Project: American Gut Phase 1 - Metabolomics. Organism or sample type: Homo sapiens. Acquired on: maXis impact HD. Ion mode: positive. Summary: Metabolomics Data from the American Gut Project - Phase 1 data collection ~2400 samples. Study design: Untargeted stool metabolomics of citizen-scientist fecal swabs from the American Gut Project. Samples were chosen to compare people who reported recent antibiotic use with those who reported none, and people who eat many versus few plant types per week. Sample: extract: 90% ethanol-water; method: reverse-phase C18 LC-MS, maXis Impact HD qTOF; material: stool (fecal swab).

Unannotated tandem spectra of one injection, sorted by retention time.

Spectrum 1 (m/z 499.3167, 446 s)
Top [over 50%]: 497.3473 / 381.2968 / 283.2534 / 261.2636 / 177.1105 / 133.0819 / 121.1045 | High [15 to 50%]: 375.2038 / 321.2776 / 225.1912 / 131.0698 / 101.0529 / 95.0868 / 81.0677

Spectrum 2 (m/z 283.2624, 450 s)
Top [over 50%]: 283.2638 | Mid [4 to 15%]: 228.2339 / 190.1273 / 116.1054 / 83.0871 | Low [up to 4%]: 242.2490 / 240.2689 / 191.1668 / 152.1104 / 144.1402 / 133.0816

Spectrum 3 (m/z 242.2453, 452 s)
Top [over 50%]: 242.2430 | High [15 to 50%]: 85.0999 / 84.0795 | Mid [4 to 15%]: 213.8725 / 167.1069 / 155.1794 / 95.0828

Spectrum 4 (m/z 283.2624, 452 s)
Top [over 50%]: 283.2645 | Mid [4 to 15%]: 242.2438 / 239.1470 / 137.0888 / 81.0657

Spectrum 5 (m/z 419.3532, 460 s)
Top [over 50%]: 419.3534 / 177.0892 / 137.0589 | High [15 to 50%]: 417.3354 / 401.3432 / 191.1024 / 138.0631 | Mid [4 to 15%]: 417.2719 / 400.3310 / 271.2027 / 255.2184 / 237.1622 / 151.0707 / 82.0661

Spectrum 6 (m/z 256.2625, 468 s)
Top [over 50%]: 256.2645 | Mid [4 to 15%]: 239.1399 / 238.2546 / 172.1704 / 151.1457 / 145.0475 / 84.0811 | Low [up to 4%]: 189.0042

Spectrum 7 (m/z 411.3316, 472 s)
Top [over 50%]: 409.3323 / 396.3481 / 329.2364 / 232.2215 / 214.2561 / 191.1088 / 189.0869 / 164.0837 / 159.1218 / 151.0762 / 125.1336 / 109.1007 | High [15 to 50%]: 332.8931 / 215.1746

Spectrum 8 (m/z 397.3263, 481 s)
Top [over 50%]: 397.3291 | Mid [4 to 15%]: 395.1731 / 379.2917 / 338.3209 / 312.8991 / 145.0928 / 133.0882 / 132.1084 / 125.1283 / 109.0991 / 100.1183 / 97.1018 / 81.0717 | Low [up to 4%]: 287.2731

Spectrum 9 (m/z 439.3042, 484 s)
Top [over 50%]: 439.3015 | Mid [4 to 15%]: 437.3128 / 435.8241 / 426.3580 / 425.3478 / 388.7791 / 287.2415 / 230.0158 / 170.1937 / 153.0486 / 150.1395 / 137.1311 / 111.1196 / 109.0960

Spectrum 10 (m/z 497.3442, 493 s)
Top [over 50%]: 497.3440 | High [15 to 50%]: 494.5606 | Mid [4 to 15%]: 495.5669 / 495.3607 / 377.3394 / 317.3204 / 98.9830 | Low [up to 4%]: 495.2886 / 360.8367 / 318.3224 / 227.2004 / 163.1501 / 151.1441 / 109.1061

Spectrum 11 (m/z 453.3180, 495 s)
Top [over 50%]: 453.3204 | Mid [4 to 15%]: 98.9822 | Low [up to 4%]: 450.6859 / 421.3734 / 396.3381 / 394.3205 / 344.1776 / 205.0526 / 187.0385 / 145.0880 / 140.1417 / 116.9946 / 86.1036 / 85.0259

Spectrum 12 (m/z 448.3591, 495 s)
Top [over 50%]: 283.2633 / 165.0913 | High [15 to 50%]: 166.0948 | Mid [4 to 15%]: 428.3680 / 284.2715 / 224.2069 / 221.1497 / 205.1120 / 201.2432 / 169.0791 / 167.0518 / 135.0778 / 111.1139 / 103.0335

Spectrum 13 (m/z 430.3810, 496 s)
Top [over 50%]: 283.2612 / 165.0898 | Mid [4 to 15%]: 428.3723 / 381.3825 / 284.2684 / 219.1400 / 205.1213 / 197.0119 / 167.0677 / 166.0981 / 164.0799 / 163.1115 / 136.0842 / 83.0825

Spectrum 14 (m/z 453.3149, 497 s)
Top [over 50%]: 453.3187 | Mid [4 to 15%]: 451.3686 / 451.2227 / 437.4027 / 362.8700 / 285.1786 / 237.2484 / 236.2343 / 195.0975 / 170.1103 / 134.0932 / 133.0843 / 106.0403 / 97.0933

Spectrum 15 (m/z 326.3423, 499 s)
Top [over 50%]: 326.3434 | Mid [4 to 15%]: 324.3129 / 307.2934 / 307.2019 / 286.3055 / 284.3031 / 231.0850 / 174.9828 / 165.0933 / 163.0602 / 161.1290 / 159.1171 / 131.0839 / 127.1121

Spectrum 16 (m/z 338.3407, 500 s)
Top [over 50%]: 338.3432 | High [15 to 50%]: 321.3151 | Mid [4 to 15%]: 303.3114 / 191.1807 / 139.1118 / 111.1168 / 97.1015 / 97.0632 / 95.0844 / 83.0845 | Low [up to 4%]: 282.2780 / 268.2717 / 128.1049 / 86.0587

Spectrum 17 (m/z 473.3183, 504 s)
Top [over 50%]: 473.3206 / 361.1931 | High [15 to 50%]: 417.2557 / 362.1938 / 305.1275 / 249.0654 | Mid [4 to 15%]: 471.3379 / 418.2544 / 363.1985 / 362.1323 / 306.1328 / 250.0719 / 221.2311 / 173.0349

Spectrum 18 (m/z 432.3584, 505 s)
Top [over 50%]: 432.3577 / 191.1053 | High [15 to 50%]: 192.1088 / 164.0826 / 151.0748 / 98.9821 | Mid [4 to 15%]: 430.3789 / 414.3515 / 189.0894 / 165.0891 / 163.0756 / 152.0773 / 135.0821 / 109.1005

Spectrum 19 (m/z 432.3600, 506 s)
Top [over 50%]: 432.3588 / 191.1056 | High [15 to 50%]: 164.0815 / 98.9829 | Mid [4 to 15%]: 415.3567 / 414.3441 / 203.1056 / 192.1107 / 189.0921 / 167.0709 / 165.0858 / 152.0815 / 151.0756 / 135.0780

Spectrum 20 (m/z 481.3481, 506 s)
Top [over 50%]: 481.3522 | Mid [4 to 15%]: 478.4958 / 292.2041 / 271.1524 / 262.2593 / 243.1209 / 191.1760 / 186.0963 / 153.0531 / 135.1072 / 133.0875 / 103.0382 / 97.1031 / 77.0564

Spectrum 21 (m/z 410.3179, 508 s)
Top [over 50%]: 410.3182 / 151.0732 | High [15 to 50%]: 191.1060 / 81.0683 | Mid [4 to 15%]: 408.3330 / 206.1293 / 203.1782 / 192.1070 / 189.0908 / 177.0881 / 165.0895 / 150.0644 / 135.1148 / 109.0979

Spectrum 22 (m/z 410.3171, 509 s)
Top [over 50%]: 410.3153 / 151.0736 | Mid [4 to 15%]: 231.1398 / 217.1908 / 207.1345 / 206.1310 / 205.1230 / 203.1017 / 191.1051 / 190.0978 / 189.0856 / 150.0702 / 95.0827 / 81.0666

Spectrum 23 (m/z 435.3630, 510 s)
Top [over 50%]: 98.9834 | High [15 to 50%]: 116.9953 | Mid [4 to 15%]: 435.3598 / 433.3447 / 433.2979 / 414.3479 / 267.1723 / 267.1271 / 247.0109 / 242.1199 / 213.0064 / 191.1026 / 180.9818 / 127.0819

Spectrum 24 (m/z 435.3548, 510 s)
Top [over 50%]: 98.9828 | Mid [4 to 15%]: 433.3440 / 433.2963 / 387.2269 / 354.1892 / 199.0161 / 198.9904 / 191.1041 / 116.9904 | Low [up to 4%]: 267.1763 / 234.9883 / 197.0088 / 191.1764 / 180.9781

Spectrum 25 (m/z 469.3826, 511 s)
Top [over 50%]: 469.3885 | High [15 to 50%]: 466.5381 | Mid [4 to 15%]: 467.3395 / 467.3027 / 466.3613 / 422.3550 / 98.9835 / 85.0643 | Low [up to 4%]: 467.4986 / 431.7592 / 409.3558 / 222.0759 / 151.0945 / 137.1284

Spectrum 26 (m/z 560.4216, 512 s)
Top [over 50%]: 558.4423 / 557.4387 | High [15 to 50%]: 165.0910 | Mid [4 to 15%]: 539.4477 / 175.1319 / 173.1539 / 117.0897 / 115.1103 / 86.0596 | Low [up to 4%]: 311.2901 / 233.1730 / 199.1360 / 166.0918 / 115.0787

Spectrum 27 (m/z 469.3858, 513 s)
Top [over 50%]: 469.3871 | High [15 to 50%]: 467.3340 | Low [up to 4%]: 467.5327 / 466.5328

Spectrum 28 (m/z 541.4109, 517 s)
Top [over 50%]: 541.4073 / 165.0893 | High [15 to 50%]: 116.0700 | Mid [4 to 15%]: 539.5263 / 539.3718 / 538.5545 / 521.4859 / 520.3750 / 429.3701 / 283.2621 / 282.2836 / 99.0134 / 95.0773 / 87.0413

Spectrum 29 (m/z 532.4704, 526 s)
Top [over 50%]: 514.4633 / 234.2218 | High [15 to 50%]: 515.4622 / 252.2308 / 235.2255 / 222.2164 / 175.1332 / 117.0904 | Mid [4 to 15%]: 516.4576 / 496.4509 / 227.2044 / 199.1673 / 133.1020 / 118.0963

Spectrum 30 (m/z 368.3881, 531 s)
Top [over 50%]: 368.3893 | Mid [4 to 15%]: 349.3434 / 339.0372 / 324.3529 / 311.2884 / 308.1632 / 284.2905 / 228.2289 / 221.1140 / 200.2083 / 198.9016 / 172.1716 / 144.0150
